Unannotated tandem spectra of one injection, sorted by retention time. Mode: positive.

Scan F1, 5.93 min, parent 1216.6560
1118.688 / 100
1082.667 / 52
1100.678 / 45
1119.692 / 25
560.353 / 19
1136.701 / 18
1064.658 / 14
1083.671 / 12
1101.684 / 12
622.407 / 10
288.192 / 8
174.124 / 8
242.186 / 8
604.395 / 7
356.255 / 7
596.389 / 7
516.329 / 7
1137.694 / 7
1046.642 / 7
578.380 / 6
776.482 / 6
244.165 / 5

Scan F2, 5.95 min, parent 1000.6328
1000.628 / 100
956.642 / 84
938.631 / 52
982.618 / 35
957.647 / 29
920.621 / 22
320.306 / 15
964.608 / 15
896.622 / 14
939.631 / 13
983.621 / 11
955.661 / 10
312.960 / 8
956.552 / 6
400.223 / 6
312.974 / 5
921.628 / 5
902.621 / 5
895.644 / 5
745.007 / 4
482.896 / 4
805.522 / 4

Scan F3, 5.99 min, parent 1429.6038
591.262 / 100
359.156 / 74
448.204 / 56
319.161 / 46
502.214 / 37
776.331 / 32
484.204 / 26
147.076 / 10
687.284 / 9
430.193 / 9
669.272 / 8
290.135 / 8
185.092 / 7
301.153 / 7
979.408 / 6
474.219 / 6
573.252 / 5
128.071 / 5
466.193 / 5
592.265 / 5
204.087 / 5
329.134 / 5

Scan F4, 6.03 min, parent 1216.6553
1118.689 / 100
1082.665 / 34
560.354 / 27
1119.694 / 25
1100.676 / 24
1136.700 / 15
1064.655 / 10
1083.665 / 9
288.192 / 9
242.186 / 9
1101.677 / 8
516.328 / 8
356.254 / 6
776.482 / 6
660.403 / 4
174.124 / 4
622.404 / 4
531.030 / 3
642.389 / 3
573.647 / 3
213.778 / 3
254.310 / 3

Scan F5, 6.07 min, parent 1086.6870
1086.697 / 100
1042.707 / 83
1010.655 / 35
1024.700 / 30
1041.702 / 30
1054.642 / 23
1068.683 / 20
1043.707 / 20
982.686 / 13
1023.687 / 13
1067.678 / 12
1055.643 / 10
1036.630 / 9
1011.653 / 7
1005.681 / 6
1006.692 / 6
992.646 / 6
1050.672 / 6
109.065 / 5
745.777 / 4
964.669 / 4
145.152 / 4

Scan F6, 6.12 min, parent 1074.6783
1074.689 / 100
1030.698 / 89
1012.669 / 31
1031.703 / 23
1038.648 / 20
1056.659 / 19
970.687 / 15
994.653 / 14
1029.703 / 12
1013.678 / 8
1057.670 / 7
1039.651 / 7
952.640 / 5
998.687 / 4
360.339 / 4
345.328 / 4
980.674 / 4
995.660 / 3
976.643 / 3
952.554 / 3
177.137 / 3
268.161 / 3

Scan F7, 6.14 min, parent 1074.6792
1074.677 / 100
1030.689 / 82
1012.670 / 38
1056.662 / 33
1031.703 / 21
1038.648 / 18
994.652 / 15
970.685 / 14
1029.701 / 14
1057.663 / 12
1013.671 / 9
995.652 / 8
1020.634 / 7
847.596 / 4
998.684 / 4
1011.679 / 4
952.656 / 4
969.678 / 4
266.232 / 4
699.912 / 4
155.070 / 4
934.628 / 3

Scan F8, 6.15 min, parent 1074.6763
1074.677 / 100
1030.695 / 94
1012.668 / 38
1056.660 / 33
1031.692 / 26
1029.702 / 18
994.654 / 18
1038.643 / 12
969.680 / 12
1013.673 / 12
1057.666 / 10
970.670 / 8
360.338 / 7
1055.679 / 6
1020.633 / 5
1042.666 / 5
980.676 / 5
345.327 / 5
340.246 / 4
611.455 / 4
178.079 / 4
617.116 / 4

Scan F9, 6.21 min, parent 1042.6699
1042.667 / 100
998.683 / 94
980.650 / 27
1024.640 / 25
999.679 / 20
1006.630 / 14
938.668 / 14
962.650 / 12
981.642 / 8
988.648 / 8
944.656 / 8
1025.639 / 8
997.679 / 5
884.637 / 5
1007.636 / 5
920.633 / 4
939.669 / 3
902.643 / 3
989.653 / 3
963.646 / 3
979.667 / 2
937.657 / 2

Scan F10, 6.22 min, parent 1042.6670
1042.666 / 100
998.679 / 80
1024.637 / 29
980.644 / 28
999.686 / 23
1006.637 / 15
962.644 / 13
938.669 / 12
981.645 / 8
1025.639 / 8
988.645 / 5
884.637 / 4
944.653 / 4
902.645 / 4
920.629 / 4
997.681 / 3
963.642 / 3
1007.646 / 2
937.657 / 2
945.654 / 2
360.337 / 2

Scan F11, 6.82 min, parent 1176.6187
308.113 / 100
546.244 / 63
451.171 / 25
400.223 / 20
287.139 / 10
499.292 / 10
211.144 / 9
183.149 / 9
596.260 / 7
949.456 / 6
547.247 / 6
309.116 / 6
471.297 / 6
192.102 / 5
850.386 / 5
590.234 / 5
432.165 / 5
695.327 / 5
645.312 / 3
452.173 / 3
433.161 / 3
905.461 / 3

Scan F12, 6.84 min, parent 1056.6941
1024.667 / 100
1006.657 / 79
962.667 / 76
988.646 / 72
980.678 / 66
944.656 / 63
884.635 / 46
1007.659 / 36
1056.693 / 33
1025.667 / 32
1012.693 / 30
902.647 / 29
981.678 / 18
989.644 / 18
963.668 / 18
994.684 / 18
945.652 / 15
885.637 / 10
123.080 / 10
920.656 / 9
962.582 / 8
313.094 / 7

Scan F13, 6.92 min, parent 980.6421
936.651 / 100
980.640 / 67
937.655 / 25
876.629 / 12
918.639 / 12
343.311 / 5
123.080 / 5
962.631 / 4
877.636 / 4
851.580 / 3
113.060 / 3
111.081 / 2
787.006 / 2
123.041 / 2
791.556 / 2
918.123 / 2
773.554 / 2
313.135 / 2
786.562 / 2
313.160 / 2

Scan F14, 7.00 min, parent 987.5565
150.091 / 100
388.223 / 46
293.150 / 28
386.208 / 20
211.144 / 17
678.351 / 9
183.149 / 8
273.123 / 8
485.276 / 8
418.197 / 7
438.239 / 7
241.118 / 4
291.170 / 4
277.155 / 4
389.227 / 4
123.080 / 4
565.266 / 3
537.308 / 3
151.095 / 3
387.211 / 3
457.283 / 3
777.418 / 2

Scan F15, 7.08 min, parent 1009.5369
1009.536 / 100
894.473 / 16
965.510 / 8
895.473 / 4
850.480 / 4
735.405 / 2
966.516 / 2
884.491 / 2
101.060 / 1
796.400 / 1
113.059 / 1
313.202 / 1
621.337 / 1
851.469 / 1
689.398 / 1
717.401 / 1
123.080 / 1
964.638 / 1
469.474 / 1
598.065 / 1
157.086 / 1
560.856 / 1

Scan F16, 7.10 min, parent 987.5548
150.091 / 100
388.223 / 50
293.150 / 28
386.207 / 19
211.144 / 15
273.123 / 11
183.149 / 9
678.350 / 8
485.276 / 7
418.197 / 6
438.239 / 6
777.418 / 5
389.226 / 4
537.307 / 4
151.095 / 4
457.281 / 4
241.118 / 3
565.266 / 3
650.355 / 3
291.170 / 2
390.239 / 2
487.292 / 2

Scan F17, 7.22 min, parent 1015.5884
150.091 / 100
402.239 / 40
293.149 / 25
225.160 / 15
400.223 / 10
388.224 / 9
287.139 / 8
438.239 / 5
499.291 / 5
471.297 / 5
432.213 / 5
151.095 / 4
197.165 / 4
791.435 / 4
211.144 / 4
206.081 / 4
403.242 / 4
414.239 / 3
692.363 / 3
123.080 / 3
259.144 / 2
301.154 / 2

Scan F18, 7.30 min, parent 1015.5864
150.091 / 100
293.150 / 26
388.223 / 25
402.239 / 23
400.224 / 11
225.160 / 10
211.144 / 9
414.239 / 7
438.238 / 5
183.149 / 5
287.139 / 5
513.306 / 4
151.095 / 4
301.155 / 4
692.365 / 3
291.171 / 3
197.165 / 3
432.212 / 3
499.291 / 2
389.225 / 2
390.239 / 2
446.227 / 2

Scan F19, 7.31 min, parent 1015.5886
150.091 / 100
402.239 / 28
293.150 / 28
388.223 / 21
225.160 / 10
400.224 / 9
211.144 / 7
438.238 / 6
287.139 / 6
414.239 / 6
301.155 / 5
692.365 / 4
151.095 / 3
471.296 / 3
197.165 / 3
178.086 / 3
513.307 / 3
791.435 / 3
403.242 / 3
432.213 / 3
805.451 / 2
499.292 / 2

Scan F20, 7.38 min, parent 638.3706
620.356 / 100
638.366 / 74
602.346 / 46
621.360 / 23
603.350 / 15
584.335 / 11
534.282 / 10
353.245 / 9
504.274 / 9
123.080 / 7
486.264 / 7
111.080 / 6
123.042 / 5
351.229 / 5
576.365 / 5
516.272 / 5
522.284 / 5
566.325 / 4
113.060 / 4
585.340 / 4
335.235 / 4
468.251 / 4

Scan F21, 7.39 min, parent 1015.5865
150.091 / 100
388.223 / 45
400.223 / 26
293.150 / 22
287.139 / 17
211.144 / 16
438.239 / 9
183.149 / 7
499.292 / 6
307.165 / 5
389.226 / 5
471.297 / 4
291.170 / 4
402.238 / 4
418.233 / 4
692.365 / 4
805.448 / 4
401.225 / 3
551.322 / 3
513.307 / 3
151.095 / 3
432.212 / 3

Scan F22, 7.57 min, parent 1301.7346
670.356 / 100
654.384 / 63
671.359 / 13
655.388 / 7
512.298 / 4
653.381 / 4
626.366 / 4
496.297 / 3
469.256 / 3

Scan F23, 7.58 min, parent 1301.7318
670.356 / 100
654.384 / 76
671.360 / 11
655.388 / 7
653.382 / 5
512.298 / 4
496.303 / 4
626.365 / 3
542.308 / 3
413.266 / 2

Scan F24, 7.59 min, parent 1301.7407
654.384 / 100
670.356 / 86
655.387 / 50
671.359 / 43
496.325 / 4
512.298 / 4
656.384 / 4
353.245 / 3
469.256 / 3
319.260 / 3
672.362 / 3
542.308 / 3
495.343 / 3
123.080 / 2
653.382 / 2
443.276 / 2

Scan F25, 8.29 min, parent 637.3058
581.243 / 100
525.180 / 64
582.246 / 16
469.117 / 9
393.086 / 9
526.184 / 8
637.306 / 8
337.023 / 7

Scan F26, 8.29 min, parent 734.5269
593.514 / 100
702.427 / 89
701.424 / 77
594.517 / 23
703.430 / 15
593.550 / 15
592.538 / 12
339.289 / 10
329.268 / 7
109.101 / 7
265.253 / 6
594.555 / 5
123.117 / 4
579.534 / 4
135.117 / 4
247.242 / 4
111.117 / 3
121.101 / 3
149.133 / 3

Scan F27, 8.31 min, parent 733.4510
701.424 / 100
593.512 / 28
702.427 / 25
591.535 / 16
592.538 / 14
733.445 / 6
109.101 / 3
339.289 / 3

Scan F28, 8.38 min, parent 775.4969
743.471 / 100
744.474 / 28
775.499 / 16

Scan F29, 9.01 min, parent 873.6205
455.313 / 100
441.298 / 90
456.317 / 13
442.301 / 13
496.340 / 5
482.324 / 3
315.156 / 3

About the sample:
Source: Streptomyces sp.
Instrument: Q Exactive
Time: 14 days
Medium: ISP-2 agar
Extract: methanol
Method: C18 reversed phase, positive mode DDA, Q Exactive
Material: culture extract
Project: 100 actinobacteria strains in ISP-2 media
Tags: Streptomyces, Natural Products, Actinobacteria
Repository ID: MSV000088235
